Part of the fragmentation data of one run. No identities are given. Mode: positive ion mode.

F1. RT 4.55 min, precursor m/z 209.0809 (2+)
107.0495 7
135.0804 100
149.0233 26
167.0554 13

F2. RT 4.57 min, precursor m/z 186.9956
62.9030 19
96.0190 20
104.9926 100
120.1156 21
121.9941 25
165.1754 23

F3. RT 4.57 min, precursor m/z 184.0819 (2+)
67.5955 3
75.7414 4
82.7072 4
86.0966 4
87.1003 4
92.6665 3
93.4562 4
101.0089 9
101.1161 4
105.0608 4
108.2079 4
112.8187 4
116.1723 4
119.0190 100
125.5002 4
137.0295 66
142.0350 46
148.9577 4
160.0451 22
161.0419 4
161.0661 8
179.0766 10

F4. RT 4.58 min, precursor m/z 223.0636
60.2173 19
68.2282 17
77.2321 20
119.5247 19
136.7494 20
143.6731 22
156.9171 21
188.8415 21
220.5064 20
223.0639 100

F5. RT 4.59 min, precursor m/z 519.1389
88.0084 73
167.0553 87
174.8424 93
177.8703 89
179.8580 87
185.9801 85
228.1385 90
267.7846 90
298.9880 89
299.0593 100
423.1039 89

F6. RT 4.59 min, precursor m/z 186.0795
68.3564 26
73.6292 26
75.6650 23
89.6857 27
101.2885 24
121.0166 100
139.0264 53
144.0329 34

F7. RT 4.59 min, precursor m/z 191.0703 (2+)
107.0497 5
121.0286 3
135.0803 24
149.0233 100
167.0554 12

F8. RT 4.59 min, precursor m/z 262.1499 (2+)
55.7049 3
57.3660 3
58.1736 3
108.9215 4
111.6304 3
142.0350 12
144.6172 3
149.0239 7
160.0453 100
168.6949 3
178.0559 70
183.0091 4
185.0807 4
202.0937 4

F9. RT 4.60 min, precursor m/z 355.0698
91.0579 100
149.1680 16
285.0090 50
350.7049 18
355.0701 24

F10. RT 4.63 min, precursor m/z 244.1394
58.9433 3
101.0092 6
119.0191 100
124.0244 4
137.0294 73
142.0348 66
160.0455 32
161.0414 13
161.0658 84
179.0523 8
179.0760 77
202.0929 4
203.1125 4
231.8109 4

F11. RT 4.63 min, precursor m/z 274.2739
52.0384 20
59.0283 19
69.8826 20
113.9542 28
274.2731 100

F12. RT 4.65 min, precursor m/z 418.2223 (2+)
51.1290 5
56.9967 5
71.4473 6
73.4615 5
117.0550 23
135.0805 49
173.0965 11
191.1065 100
193.2649 6
209.1171 53
302.5949 7

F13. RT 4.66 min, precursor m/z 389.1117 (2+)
63.8115 74
78.9000 72
79.0163 64
86.0738 78
92.4252 71
95.8899 76
171.5565 85
172.1901 84
223.0640 88
288.5055 80
299.0608 100
319.9842 98

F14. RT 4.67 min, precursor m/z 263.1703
101.0090 11
119.0191 100
119.9609 3
132.1384 4
137.0295 62
143.0557 4
160.0455 8
161.0399 33
161.0657 97
178.0547 3
179.0519 15
179.0762 89
203.1133 6
221.1241 4

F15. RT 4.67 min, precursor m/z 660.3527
60.0824 49
135.0803 100
219.1138 68
274.8884 57
312.3240 56
313.9838 64
400.1922 73

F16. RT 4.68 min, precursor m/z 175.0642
53.5063 75
58.0481 85
59.3588 79
69.2809 87
74.1120 76
75.7457 100

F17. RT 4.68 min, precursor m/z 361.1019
75.0421 36
80.3821 36
85.6058 43
97.5849 39
174.6670 40
205.5774 43
277.0073 100
353.9290 47

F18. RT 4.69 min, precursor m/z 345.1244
55.0936 8
56.6879 11
59.2232 9
75.8968 11
136.4345 10
157.7565 16
261.0303 100
284.2939 12
338.5722 11

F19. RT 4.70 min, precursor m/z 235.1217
72.0403 58
111.9487 70
118.1231 100
130.1198 69
166.9058 63

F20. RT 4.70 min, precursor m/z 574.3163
55.7976 87
64.8282 83
71.0760 77
78.3002 100
90.1377 83
155.4288 95
167.8233 85
233.4901 89
520.3505 89

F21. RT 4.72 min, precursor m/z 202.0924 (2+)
54.5232 4
58.6244 5
59.0413 4
73.1160 5
80.0918 5
86.6042 5
90.9512 6
91.8138 5
119.0192 6
142.0348 24
160.0453 100
170.0392 5
178.0557 67

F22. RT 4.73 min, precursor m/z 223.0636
51.7261 17
60.8948 18
63.8498 19
65.6424 18
69.2970 19
70.1391 20
71.4983 19
87.5634 23
92.1610 29
207.0324 36
223.0637 100

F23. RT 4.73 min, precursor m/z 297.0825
88.1055 11
91.0579 17
99.9458 13
100.0053 11
225.0422 14
256.2635 46
266.9984 19
281.0516 18
283.0309 100
290.2313 13

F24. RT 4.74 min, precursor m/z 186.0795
51.1610 13
51.3619 12
121.0169 100
125.3493 14
139.0269 56
144.0323 27

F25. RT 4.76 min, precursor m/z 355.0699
52.9328 9
73.0476 16
91.0580 100
273.7202 12
285.0094 37

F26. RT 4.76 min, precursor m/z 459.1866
54.3376 42
57.7698 46
69.8686 43
82.2202 49
103.7406 51
114.7442 51
120.0520 54
125.3115 59
253.1985 56
345.4757 61
359.5863 59
399.1617 100

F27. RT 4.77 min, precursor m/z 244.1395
101.0087 7
119.0191 100
137.0294 66
142.0349 64
160.0453 31
161.0422 4
161.0657 83
179.0762 72
184.0820 6

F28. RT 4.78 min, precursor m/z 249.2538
56.5199 13
71.6213 12
103.4846 15
108.4985 14
113.9069 14
118.1228 38
129.2696 12
132.1381 100
136.2747 15
138.5426 18

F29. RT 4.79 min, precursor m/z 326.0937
75.0884 9
78.9615 10
105.8948 9
201.8492 10
261.0303 100

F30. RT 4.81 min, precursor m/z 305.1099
51.3829 31
55.6119 36
59.7013 42
63.5788 37
82.2455 41
90.8931 36
221.0155 100

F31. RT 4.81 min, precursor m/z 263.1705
101.0089 7
104.9927 4
119.0191 97
137.0295 66
143.0558 4
161.0416 6
161.0658 100
179.0519 6
179.0763 96
203.1129 9
221.1234 4

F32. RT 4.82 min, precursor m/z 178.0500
78.0795 41
79.9961 39
118.0734 42
136.0027 52
153.9659 100

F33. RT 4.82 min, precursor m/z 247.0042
104.1403 5
104.9929 23
124.0870 100
163.9162 5
205.0047 11
205.9880 14

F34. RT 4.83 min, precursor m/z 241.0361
98.9759 51
109.8674 12
116.9862 63
134.9965 62
135.0327 15
153.0067 19
158.0128 28
158.9725 27
176.9834 49
177.0454 16
195.1996 13
223.0640 24
225.0425 100

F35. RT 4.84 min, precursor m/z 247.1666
50.0270 4
78.0797 4
104.9927 19
124.0871 100

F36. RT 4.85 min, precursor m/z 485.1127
115.8372 59
140.1126 73
350.7644 70
485.1083 100

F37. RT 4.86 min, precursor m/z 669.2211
50.0310 22
59.0612 100
86.9712 26
129.9128 25
267.8384 25
388.2280 25

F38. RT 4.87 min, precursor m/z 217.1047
59.1787 11
61.8477 10
65.9909 14
73.5583 11
87.2707 11
136.1718 17
162.2952 14
217.1050 100

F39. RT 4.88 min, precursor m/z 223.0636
111.9215 10
129.0053 11
192.0482 12
207.0345 12
223.0639 100

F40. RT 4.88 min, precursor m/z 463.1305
73.0475 14
91.0579 62
151.8741 8
167.0552 33
192.8020 8
223.0626 56
225.0423 36
255.1048 8
277.1629 8
281.0494 12
282.9886 8
285.0097 15
299.0612 100
355.0688 8
359.0283 25
384.7274 8
396.6689 9

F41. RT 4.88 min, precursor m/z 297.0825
73.0478 11
89.9423 8
91.0579 30
179.0890 10
193.0245 8
225.0426 15
238.0736 9
248.9375 10
256.2629 15
266.9991 25
281.0514 30
283.0306 100

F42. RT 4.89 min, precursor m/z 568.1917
58.9657 88
150.0204 88
191.7768 82
281.1618 90
340.1813 89
366.1674 82
405.3055 85
441.4897 100

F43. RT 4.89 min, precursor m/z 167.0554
95.9958 15
149.0235 85
167.0554 100

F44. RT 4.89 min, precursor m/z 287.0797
56.7064 52
56.8737 40
60.8908 46
63.8717 44
75.5591 44
75.6088 42
129.8489 51
166.4401 46
227.0213 100

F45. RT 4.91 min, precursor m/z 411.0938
78.9319 78
79.8732 75
220.2054 82
221.8580 100
253.1532 86

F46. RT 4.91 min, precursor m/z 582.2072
52.8959 84
66.9489 97
73.9595 100
216.2308 98

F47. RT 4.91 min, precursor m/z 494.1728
52.9347 75
83.1152 75
308.9694 96
321.2851 78
440.7383 86
466.9479 100

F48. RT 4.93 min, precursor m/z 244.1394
52.0616 5
68.9403 7
80.0754 6
119.0191 99
137.0296 65
142.0347 65
160.0454 31
161.0655 100
179.0415 8
179.0764 81

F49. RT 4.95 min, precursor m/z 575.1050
64.2043 70
66.1776 82
67.8671 72
71.4702 73
85.5273 76
123.6813 78
189.5764 100
232.7713 84

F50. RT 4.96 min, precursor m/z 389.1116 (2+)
50.1617 48
50.9853 47
53.7334 48
54.4606 47
62.9694 55
66.4180 47
225.0414 100
240.9343 54
260.7901 60
299.0616 88
308.9852 65

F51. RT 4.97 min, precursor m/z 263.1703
61.0278 14
66.0514 14
119.0191 97
137.0293 51
161.0421 14
161.0658 100
174.9085 16
179.0766 47
214.9694 16

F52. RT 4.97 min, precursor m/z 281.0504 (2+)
55.6994 9
83.4425 12
180.2679 12
237.9297 12
283.0291 17
299.0613 100

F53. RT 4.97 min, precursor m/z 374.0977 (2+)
59.9460 34
67.3872 39
73.9720 37
81.1344 34
81.6765 37
83.1780 32
91.0580 100
93.4998 43
95.2810 38
101.8840 34
102.7683 42
188.5608 42
197.1308 38
199.1438 40
252.4324 43
266.9774 45
288.0049 55

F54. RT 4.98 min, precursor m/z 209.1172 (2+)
91.3162 3
135.0802 31
149.0234 16
149.0451 11
167.0554 100
169.0346 5
191.0918 3
209.1173 5

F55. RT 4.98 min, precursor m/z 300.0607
150.8291 38
187.9557 41
256.8120 48
300.0628 100

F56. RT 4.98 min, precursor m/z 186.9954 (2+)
51.4070 17
70.1332 22
80.5949 19
104.9927 100
122.9423 27
133.0077 23
135.2634 21
145.0970 69

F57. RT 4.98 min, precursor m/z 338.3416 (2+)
50.2706 6
53.7574 6
56.5335 6
60.6876 6
65.0149 6
66.4503 7
120.9576 7
125.0586 8
184.4718 8
299.0614 100
350.2318 8

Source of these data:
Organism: Homo sapiens
Mass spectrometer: Thermo Scientific Q Exactive Orbitrap
Time: 12 months after transplantation
Treatment: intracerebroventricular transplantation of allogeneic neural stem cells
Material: cerebrospinal fluid
Clinical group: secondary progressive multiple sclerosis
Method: lipidomics positive mode
Sample: time group: FU12
Title: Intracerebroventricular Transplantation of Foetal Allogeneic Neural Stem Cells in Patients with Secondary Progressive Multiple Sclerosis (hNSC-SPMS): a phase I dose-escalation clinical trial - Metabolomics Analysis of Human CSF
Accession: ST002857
